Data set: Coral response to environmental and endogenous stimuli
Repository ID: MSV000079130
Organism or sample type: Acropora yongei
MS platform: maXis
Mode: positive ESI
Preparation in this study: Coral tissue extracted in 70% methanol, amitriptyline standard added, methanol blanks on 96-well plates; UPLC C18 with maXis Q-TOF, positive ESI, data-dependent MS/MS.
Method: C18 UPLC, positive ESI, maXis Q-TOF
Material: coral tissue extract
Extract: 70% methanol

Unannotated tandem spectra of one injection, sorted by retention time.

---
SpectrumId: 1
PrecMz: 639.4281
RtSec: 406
mzs: [49.928,158.964,164.088,264.963,275.140,279.156,323.226,324.185,349.821,371.160,372.162,379.232,383.204,388.897,392.284,393.202,409.243,418.250,422.305,431.235,432.211,439.142,440.852,455.785,468.789,492.806,494.813,509.306,534.855,554.192,573.763,582.424,623.398,636.420,637.326,637.374]
intensities: [42,74,43,44,73,40,49,56,38,44,55,33,50,35,35,43,44,56,51,38,39,100,51,38,51,41,40,50,36,49,34,36,41,59,61,43]

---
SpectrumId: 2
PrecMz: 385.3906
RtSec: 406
mzs: [135.003,195.066,195.104,221.082,249.148,250.938,253.949,259.048,281.942,288.885,293.170,306.109,324.324,325.333,326.332,329.236,349.880,356.925,383.278]
intensities: [10,13,5,8,14,11,11,5,11,13,15,12,100,29,13,8,10,10,18]

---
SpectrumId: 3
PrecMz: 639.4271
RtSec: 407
mzs: [132.983,135.110,158.962,198.049,219.986,235.136,237.072,237.112,245.072,245.224,259.180,270.308,271.131,307.182,312.254,329.168,336.129,369.874,379.124,405.255,412.847,427.199,433.247,441.187,441.935,478.287,495.824,529.860,533.835,540.875,544.236,549.345,565.357,578.321,620.208,636.451]
intensities: [81,93,100,59,51,88,78,76,76,57,71,78,49,66,62,54,69,81,49,81,66,63,74,56,81,50,76,93,66,50,97,88,81,75,51,65]

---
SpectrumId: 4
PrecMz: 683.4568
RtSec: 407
mzs: [104.990,135.001,167.093,205.092,208.099,253.055,272.946,295.164,301.133,308.226,371.184,375.174,385.026,403.231,406.338,407.197,407.293,412.859,417.262,418.259,454.784,462.969,490.869,492.802,509.172,523.776,538.194,546.764,553.767,557.313,567.750,576.207,605.056,608.885,620.734,681.359]
intensities: [70,100,77,57,54,74,51,56,74,71,73,69,54,71,84,49,54,86,61,46,46,70,50,64,54,51,54,61,43,44,77,54,47,47,67,66]

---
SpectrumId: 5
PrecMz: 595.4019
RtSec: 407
mzs: [135.052,158.964,206.017,239.160,245.112,259.106,270.316,282.187,283.110,303.139,307.151,319.235,323.180,338.956,353.149,365.226,368.191,387.173,388.858,390.178,394.095,408.318,423.206,423.272,424.218,452.838,469.233,473.364,483.935,533.315,534.769,535.409,548.105,592.356,593.367,593.418]
intensities: [100,70,77,86,56,47,57,83,87,54,47,74,69,80,54,67,57,57,54,69,60,89,54,51,54,59,53,57,70,56,79,83,63,61,87,66]

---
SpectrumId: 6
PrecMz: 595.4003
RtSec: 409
mzs: [135.008,179.094,191.034,225.063,226.954,237.106,260.155,262.188,270.319,271.112,301.136,302.149,303.136,311.133,315.159,318.183,321.236,343.072,344.844,350.891,351.185,366.197,374.258,389.204,392.911,393.874,394.277,412.879,421.276,424.817,461.822,472.892,479.267,484.387,535.386,579.744]
intensities: [87,55,80,73,69,63,62,75,58,63,79,100,54,54,62,56,72,58,56,59,84,58,58,55,56,90,58,92,52,72,52,82,79,79,66,69]

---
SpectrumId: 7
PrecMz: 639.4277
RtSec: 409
mzs: [137.095,158.959,192.114,221.160,229.102,239.169,253.160,262.942,263.204,270.316,271.328,277.208,301.143,305.257,307.151,319.192,347.172,363.969,364.930,369.197,370.893,386.914,395.199,403.907,412.180,415.833,439.203,478.814,481.090,482.811,489.891,549.383,566.792,569.264,581.316,637.380]
intensities: [77,66,76,57,96,77,61,66,100,73,57,67,74,64,63,60,59,61,61,63,91,57,61,64,69,61,70,63,91,80,60,71,96,64,64,61]

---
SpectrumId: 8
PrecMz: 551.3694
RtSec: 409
mzs: [107.972,126.066,137.970,161.097,218.095,226.939,262.928,265.216,270.323,271.246,271.321,273.140,277.178,279.236,280.961,335.211,349.234,365.870,394.827,394.882,395.274,396.216,398.895,407.293,432.299,435.184,449.174,461.262,462.836,473.316,474.248,477.321,486.360,510.745,548.334,549.333]
intensities: [87,73,95,76,65,100,86,87,82,79,66,73,87,66,60,60,79,82,50,61,55,61,60,45,76,92,84,48,76,52,45,60,86,69,69,68]

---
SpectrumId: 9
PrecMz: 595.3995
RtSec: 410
mzs: [107.972,184.068,226.082,249.182,255.130,257.970,265.109,268.043,279.123,291.228,307.224,307.950,317.125,319.220,321.211,324.185,325.032,325.901,339.154,358.895,363.206,375.236,379.171,379.880,391.921,409.868,413.267,426.854,439.140,449.274,461.783,473.316,494.345,520.306,589.593,593.340]
intensities: [48,55,41,53,38,34,38,50,46,56,39,34,100,42,35,37,32,47,35,32,36,41,42,50,42,50,42,36,34,34,46,30,45,62,36,30]

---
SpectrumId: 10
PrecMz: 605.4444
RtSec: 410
mzs: [137.057,163.109,185.112,202.994,232.109,251.188,257.216,264.966,269.142,270.306,301.151,310.035,327.177,329.157,333.238,334.234,334.293,335.234,336.228,337.868,345.206,348.252,352.925,379.322,390.839,403.203,420.835,421.223,460.787,469.250,474.997,475.301,481.063,541.291,558.775,603.412]
intensities: [36,37,41,54,41,42,25,38,35,50,100,35,30,37,42,64,42,38,40,50,50,37,40,27,46,54,25,47,33,49,33,46,34,62,31,49]

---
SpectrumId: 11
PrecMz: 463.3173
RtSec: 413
mzs: [111.040,139.073,139.109,156.075,189.040,189.100,221.118,231.107,249.158,265.109,266.138,296.917,301.147,317.112,329.251,331.914,339.939,345.133,345.188,345.240,347.269,358.843,360.091,360.847,365.124,381.116,383.162,391.138,391.292,393.239,399.126,403.203,403.279,415.302,429.272,461.280]
intensities: [46,43,53,58,65,50,56,44,43,48,46,44,53,40,63,49,41,46,46,42,53,55,63,39,44,93,51,49,100,60,45,41,45,40,39,44]

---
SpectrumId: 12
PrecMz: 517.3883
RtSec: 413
mzs: [107.966,121.062,125.098,185.136,193.131,208.079,243.942,247.245,258.108,268.047,274.920,284.912,292.868,293.140,295.195,297.144,301.140,332.883,337.185,347.147,361.229,368.868,369.235,372.151,387.240,399.814,403.215,406.318,410.235,443.213,445.844,461.314,475.853,487.282,511.069,515.330]
intensities: [78,81,87,97,84,87,65,100,65,56,60,49,79,51,59,60,87,79,67,71,98,60,60,73,71,81,78,71,87,68,57,51,79,56,51,65]

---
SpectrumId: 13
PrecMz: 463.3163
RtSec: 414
mzs: [156.074,169.046,212.094,216.101,224.934,242.930,256.917,269.133,278.907,280.905,299.212,303.122,322.204,325.197,333.889,334.854,335.218,335.841,337.159,347.005,347.217,349.230,353.849,376.023,383.150,387.231,392.848,405.297,407.213,419.196,437.179,441.103,445.322,461.074,461.288,461.337]
intensities: [57,100,69,66,46,79,41,47,41,47,50,44,39,67,53,58,55,52,77,59,71,57,47,66,43,42,53,50,55,79,50,42,41,66,40,42]

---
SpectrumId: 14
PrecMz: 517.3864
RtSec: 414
mzs: [104.107,135.006,174.952,179.107,193.081,197.078,216.927,226.954,246.173,247.129,251.134,271.118,283.114,288.970,304.062,305.911,349.233,354.887,362.880,394.934,398.763,400.896,403.971,405.220,451.264,452.821,455.357,456.840,459.294,459.673,461.283,499.393,515.018,515.238,515.293,515.325]
intensities: [100,36,23,36,35,30,36,26,28,40,30,39,39,39,41,37,26,36,28,25,17,24,35,28,30,19,29,37,27,28,36,25,21,38,23,21]

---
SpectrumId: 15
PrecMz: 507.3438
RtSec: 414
mzs: [171.096,175.115,193.081,195.099,197.109,207.064,207.101,216.921,233.105,255.089,288.926,292.905,303.892,304.992,310.877,317.243,318.204,333.246,336.235,342.144,348.197,355.067,357.189,361.259,372.834,376.258,381.169,388.266,391.382,394.182,404.807,422.818,433.263,443.108,445.289,488.341]
intensities: [71,100,58,84,70,83,61,49,61,56,57,48,65,61,52,56,58,88,64,48,48,48,83,69,60,97,47,56,62,49,51,61,45,55,53,55]

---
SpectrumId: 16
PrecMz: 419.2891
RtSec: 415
mzs: [135.052,139.007,142.060,171.060,175.044,187.148,195.027,200.109,226.941,247.129,251.096,259.106,261.868,276.899,277.171,284.256,286.846,293.133,295.146,303.154,333.166,339.109,347.862,359.211,359.258,361.232,361.277,364.173,372.828,374.323,376.926,381.320,393.676,401.306,417.272,417.301]
intensities: [50,50,36,43,56,52,49,52,47,42,45,36,51,42,37,56,50,100,44,47,47,36,42,42,53,34,38,40,50,36,46,40,45,40,35,46]

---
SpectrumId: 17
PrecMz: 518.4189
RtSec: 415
mzs: [104.107,105.108,132.102,134.998,151.151,155.012,160.050,170.095,191.009,266.897,267.893,272.184,295.112,329.272,336.914,337.166,339.300,357.140,358.857,363.281,372.181,382.880,386.186,386.847,387.200,391.122,405.111,405.311,414.846,415.365,424.829,457.316,463.050,475.192,495.181,503.381]
intensities: [100,58,50,27,17,27,21,21,22,22,17,27,31,27,20,19,30,18,18,23,17,26,17,30,16,17,19,17,17,29,29,16,23,21,25,19]

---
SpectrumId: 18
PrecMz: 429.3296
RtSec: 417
mzs: [99.045,109.066,123.120,133.061,136.939,151.151,158.964,158.982,162.936,165.159,213.063,218.954,222.906,268.881,272.894,273.917,289.160,297.116,303.191,303.267,311.289,313.306,316.102,318.861,319.156,328.904,339.146,366.361,368.860,370.878,382.912,390.882,397.104,427.236,427.467]
intensities: [30,50,49,47,54,44,25,19,39,37,21,20,30,52,51,35,18,42,23,34,100,37,26,32,38,41,34,36,33,45,26,52,40,45,16]

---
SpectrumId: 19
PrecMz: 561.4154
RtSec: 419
mzs: [235.124,247.094,267.112,270.309,271.316,321.043,325.164,332.893,333.191,359.211,377.261,391.216,400.836,404.266,409.279,419.276,422.167,427.833,433.280,437.182,442.986,444.986,455.310,473.233,474.975,475.336,481.814,497.127,497.349,498.499,503.301,503.332,554.441,559.280,559.325,559.410]
intensities: [71,53,48,55,71,65,49,61,56,44,59,48,56,57,67,61,79,48,80,44,73,60,60,45,84,100,75,52,56,81,55,57,44,80,48,61]

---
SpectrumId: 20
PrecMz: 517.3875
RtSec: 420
mzs: [123.037,135.116,137.099,158.962,196.096,209.111,211.089,251.156,254.936,257.149,277.098,292.853,305.142,313.155,315.183,319.107,326.231,345.206,350.905,353.116,359.234,374.870,377.881,402.859,403.802,416.839,440.267,448.305,455.280,456.836,459.306,463.054,472.321,490.811,515.261,515.370]
intensities: [67,73,74,91,30,49,70,40,54,77,77,73,69,53,41,70,69,64,84,67,100,47,74,50,67,83,54,84,43,70,76,53,44,56,71,53]

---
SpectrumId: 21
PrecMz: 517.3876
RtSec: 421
mzs: [95.086,115.077,123.041,149.044,163.032,203.093,208.102,224.096,237.104,243.929,249.148,269.096,271.118,293.102,295.184,306.164,307.898,309.198,312.120,312.919,319.160,351.267,356.903,360.257,361.270,392.851,395.250,402.835,403.850,433.023,449.894,464.837,489.225,501.294,505.800,515.383]
intensities: [92,94,92,70,84,100,62,72,86,72,56,59,69,56,97,58,77,95,91,69,56,77,86,64,66,83,62,73,77,94,98,56,91,59,80,69]

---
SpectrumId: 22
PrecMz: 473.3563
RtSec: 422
mzs: [95.084,139.074,149.039,180.930,232.932,254.930,279.043,283.184,283.884,293.170,296.872,301.900,307.988,313.207,330.139,362.243,372.822,376.246,407.827,411.162,412.850,413.299,413.348,415.163,415.272,420.835,434.295,439.270,471.233,471.322]
intensities: [49,68,53,35,51,60,20,48,33,44,46,45,50,59,35,60,28,42,36,30,37,65,37,26,30,40,22,32,100,30]

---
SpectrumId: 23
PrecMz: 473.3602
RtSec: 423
mzs: [137.055,161.003,173.127,197.089,201.071,205.124,223.063,229.042,233.111,253.920,263.171,268.128,285.103,285.170,291.177,293.198,299.191,317.172,320.976,331.138,332.062,340.853,351.144,359.245,361.856,366.303,370.199,387.345,405.159,416.287,425.863,457.329,468.065,470.829,471.261,471.343]
intensities: [88,100,69,86,46,97,72,81,51,69,67,44,69,51,43,61,76,49,58,50,63,40,38,86,54,44,50,81,74,42,26,33,50,49,50,56]

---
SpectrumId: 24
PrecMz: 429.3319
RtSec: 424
mzs: [140.957,156.147,158.967,169.082,233.108,249.108,267.926,291.164,296.873,314.209,317.208,328.017,334.876,353.876,369.239,411.252,414.183,427.196]
intensities: [75,29,93,48,49,86,96,47,49,41,70,52,100,53,93,60,45,51]

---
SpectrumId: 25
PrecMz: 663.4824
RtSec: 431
mzs: [164.078,167.067,237.924,244.944,255.928,266.926,302.927,313.063,319.231,361.273,386.182,388.328,392.879,393.222,409.175,419.280,432.853,439.203,461.834,466.826,480.884,510.762,519.044,531.152,551.193,558.742,564.325,567.867,577.344,580.855,586.808,654.363,658.559,659.714,660.005]
intensities: [92,61,64,34,64,55,38,46,58,43,53,55,28,58,30,62,35,70,27,45,28,39,46,32,57,57,51,53,37,100,34,46,34,22,23]

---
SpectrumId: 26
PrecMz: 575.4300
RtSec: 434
mzs: [135.003,158.964,209.084,209.119,211.106,281.104,286.950,288.914,290.145,297.129,307.157,328.878,353.160,364.792,371.156,373.260,376.821,379.143,385.255,400.147,407.320,416.916,431.983,447.209,447.276,449.227,455.772,462.215,466.834,473.796,486.819,492.827,504.381,514.312,547.238,557.603]
intensities: [69,56,48,79,51,48,73,100,52,51,73,51,59,53,80,57,53,57,67,42,40,43,49,77,68,42,51,64,51,46,47,67,40,56,47,43]

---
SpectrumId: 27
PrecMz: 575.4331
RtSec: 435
mzs: [123.120,137.060,158.959,216.927,218.931,223.126,242.942,247.107,261.144,270.977,275.186,286.910,289.860,296.893,309.160,313.211,344.866,345.250,351.244,356.884,359.249,379.174,390.854,392.201,394.894,395.277,395.958,403.282,404.282,407.321,469.314,484.504,515.320,532.768,569.533,573.332]
intensities: [73,77,65,56,69,68,65,61,52,81,69,69,70,48,45,70,45,75,48,55,48,55,71,61,71,60,66,69,73,61,68,100,60,51,48,49]

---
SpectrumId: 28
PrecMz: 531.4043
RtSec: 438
mzs: [181.089,185.079,226.109,229.006,265.109,267.206,270.093,274.039,280.118,306.900,311.263,315.239,333.838,383.847,385.186,387.278,405.813,417.152,419.844,423.223,423.833,433.951,434.847,450.820,457.381,468.919,475.340,476.170,489.833,494.349,494.796,505.277,529.345]
intensities: [44,29,49,100,57,79,25,52,68,49,73,40,87,73,46,75,56,68,62,46,84,73,67,75,65,30,49,33,84,60,86,67,56]

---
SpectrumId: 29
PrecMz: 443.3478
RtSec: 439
mzs: [107.968,111.075,128.990,158.997,179.075,187.053,189.010,236.964,239.114,240.918,250.932,255.121,271.082,273.239,278.947,282.866,287.889,315.074,322.918,326.325,331.109,332.171,333.133,333.235,337.199,337.236,352.189,354.018,387.251,387.329,401.275,402.148,405.303,412.851,441.245,441.283]
intensities: [61,64,55,69,91,80,70,61,80,51,66,51,46,70,69,72,89,55,65,100,23,22,50,55,35,50,50,50,23,78,62,49,39,100,74,23]

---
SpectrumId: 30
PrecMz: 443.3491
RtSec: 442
mzs: [123.043,123.079,158.959,193.078,249.953,287.011,303.156,310.852,315.124,325.283,325.330,329.110,330.103,332.131,338.890,343.994,354.861,360.246,361.247,376.838,377.255,377.282,397.211,412.839,419.203,441.228,441.283]
intensities: [98,78,71,87,84,65,67,60,67,82,94,79,63,60,78,65,65,73,30,36,81,81,68,100,70,90,63]

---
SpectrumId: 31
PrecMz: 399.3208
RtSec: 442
mzs: [111.044,121.062,171.005,171.034,179.067,187.107,198.977,206.929,211.903,217.123,245.115,258.904,281.185,285.143,287.129,301.119,303.131,312.866,334.832,340.096,381.795,382.402,397.338]
intensities: [53,85,67,55,86,71,68,62,71,91,92,59,88,71,97,65,94,97,100,74,52,58,71]

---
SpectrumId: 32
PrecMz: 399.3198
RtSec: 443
mzs: [113.095,164.944,178.091,178.115,207.069,214.072,267.125,269.953,270.103,273.075,287.130,288.128,289.082,289.840,299.188,301.185,304.895,315.176,332.229,332.872,352.178,357.204]
intensities: [77,87,98,28,50,32,88,63,45,75,63,80,88,100,57,78,85,62,53,53,65,77]

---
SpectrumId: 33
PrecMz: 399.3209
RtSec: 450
mzs: [111.111,111.983,135.003,145.893,155.109,163.015,171.000,194.944,199.890,206.128,241.020,244.915,253.141,258.882,266.871,294.788,311.210,312.294,324.878,339.179,341.171,381.286]
intensities: [59,46,74,57,62,60,69,97,63,29,26,100,50,69,57,26,47,56,28,72,63,24]

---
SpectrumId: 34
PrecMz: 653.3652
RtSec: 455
mzs: [124.043,191.103,198.960,239.090,243.933,263.127,265.959,285.124,293.116,301.196,310.211,329.183,332.172,379.222,388.224,405.176,407.073,470.844,494.815,536.175,549.331,550.341,557.291,561.289,562.301,575.310,576.314,577.313,592.325,593.322,597.338,618.313,635.342,635.413,636.329,649.654]
intensities: [33,31,37,38,31,30,32,38,37,30,34,30,31,31,33,31,34,38,34,32,34,33,38,36,37,56,79,29,52,34,29,30,100,35,29,32]

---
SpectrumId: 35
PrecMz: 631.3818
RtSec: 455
mzs: [91.055,107.087,109.102,119.086,149.056,149.098,163.109,165.095,187.141,188.152,194.111,195.083,197.134,202.083,203.105,211.152,212.152,215.111,240.921,264.151,269.156,276.986,277.197,289.919,294.932,306.162,318.161,333.199,342.197,369.229,373.223,445.315,474.283,486.282,507.329,512.330]
intensities: [40,48,43,44,40,70,78,44,40,39,43,54,100,43,43,87,44,48,42,39,45,41,39,44,44,40,41,42,49,53,42,45,45,42,44,62]

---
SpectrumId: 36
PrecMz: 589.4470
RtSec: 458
mzs: [254.895,266.904,277.181,305.180,308.908,311.256,316.906,321.129,333.279,337.106,374.327,379.032,380.816,414.835,439.821,440.819,445.381,446.844,449.861,468.807,471.413,475.770,481.138,484.391,504.244,543.224,545.216,586.520,587.224,587.494]
intensities: [72,62,61,45,36,48,46,53,100,64,40,46,48,36,44,23,38,30,53,26,31,38,37,41,48,45,44,22,53,41]

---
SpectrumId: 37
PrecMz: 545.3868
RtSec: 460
mzs: [125.016,185.079,249.164,263.117,263.168,271.912,278.904,292.877,306.106,316.152,343.876,346.854,379.210,390.139,391.284,393.195,394.898,405.276,409.287,409.779,411.284,424.838,485.298,487.330,489.336,517.192,542.334]
intensities: [64,84,38,69,82,98,69,84,51,75,100,69,62,33,85,75,82,76,84,87,71,71,73,60,78,60,65]

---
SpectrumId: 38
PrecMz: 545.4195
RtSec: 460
mzs: [107.968,134.999,140.960,178.025,191.062,192.076,235.130,262.172,282.906,287.130,288.923,291.119,312.968,324.889,360.299,369.197,375.132,392.860,404.215,407.358,409.151,429.345,432.866,447.012,452.901,454.826,475.189,541.005,542.413]
intensities: [56,56,57,100,62,54,43,77,63,39,52,62,84,53,47,37,48,56,34,62,84,47,51,42,29,46,57,24,27]

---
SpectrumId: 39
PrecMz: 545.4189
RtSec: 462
mzs: [132.983,206.122,216.083,236.135,251.049,273.140,277.134,293.088,293.191,309.184,324.895,331.185,335.225,338.849,343.216,346.846,348.062,359.913,361.906,364.888,378.326,379.333,392.154,404.855,444.843,465.271,487.338,489.366,497.123,510.331,514.259,543.488]
intensities: [44,70,45,41,42,39,17,15,26,44,35,37,35,24,27,31,47,37,45,47,100,51,26,28,16,32,41,46,53,47,23,33]

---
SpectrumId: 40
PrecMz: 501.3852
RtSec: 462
mzs: [117.088,135.116,155.141,157.010,158.965,226.950,251.115,278.222,291.163,301.022,301.150,302.973,304.825,324.856,336.852,340.904,350.849,361.194,368.214,368.818,383.847,407.116,415.832,431.314,441.312,464.923,483.292,485.346,494.269,499.206,499.326]
intensities: [48,46,43,52,100,43,29,49,54,57,49,72,19,47,30,57,47,66,39,47,84,48,35,49,36,37,51,53,40,40,53]
